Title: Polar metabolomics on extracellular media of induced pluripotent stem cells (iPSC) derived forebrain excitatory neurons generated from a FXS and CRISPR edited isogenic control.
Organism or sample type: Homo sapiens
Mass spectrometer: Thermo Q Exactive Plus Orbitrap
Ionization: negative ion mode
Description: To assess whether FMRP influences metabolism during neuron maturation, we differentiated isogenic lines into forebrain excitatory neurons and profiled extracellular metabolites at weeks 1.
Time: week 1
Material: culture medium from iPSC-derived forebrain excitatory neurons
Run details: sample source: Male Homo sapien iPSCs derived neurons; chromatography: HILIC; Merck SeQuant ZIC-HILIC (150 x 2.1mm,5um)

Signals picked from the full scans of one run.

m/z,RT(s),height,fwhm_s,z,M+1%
96.044,136,5.7e4,10,-,-
176.065,136,5.4e4,6,-,-
270.111,136,5.2e4,9,-,-
157.086,136,5.1e4,13,-,-
168.077,136,4.2e4,6,-,-
254.116,136,4.0e4,7,-,-
221.068,136,3.1e4,5,-,-
351.033,136,6.8e4,7,-,-
343.132,136,5.8e4,6,-,-
248.080,136,5.7e4,56,-,-
236.094,136,3.1e4,6,-,-
440.098,137,1.6e5,7,-,-
165.091,137,6.5e4,24,-,-
143.070,137,6.3e4,50,-,-
530.102,137,4.0e4,9,-,-
214.109,138,8.2e4,7,-,-
124.039,138,6.7e4,9,-,-
149.082,138,6.6e4,7,-,-
258.171,138,5.8e4,11,-,-
263.105,138,4.7e4,13,-,-
265.085,138,4.0e4,4,-,-
256.096,138,3.7e4,17,-,-
310.142,138,3.7e4,4,-,-
251.069,138,3.2e4,4,-,-
292.132,138,3.1e4,17,-,-
238.093,138,3.0e4,4,-,-
441.101,139,2.9e4,5,-,-
113.023,140,6.6e4,24,-,-
211.098,140,5.7e4,24,-,-
158.081,140,3.9e4,6,-,-
257.104,140,2.9e4,11,-,-
225.007,140,3.7e4,6,-,-
134.894,141,9.1e4,57,-,-
151.039,141,5.2e4,9,-,-
127.075,141,5.0e4,6,-,-
165.018,141,4.2e4,6,-,-
312.172,141,3.7e4,17,-,-
235.134,141,2.9e4,4,-,-
301.121,142,5.0e4,10,-,-
120.995,143,2.1e5,23,-,-
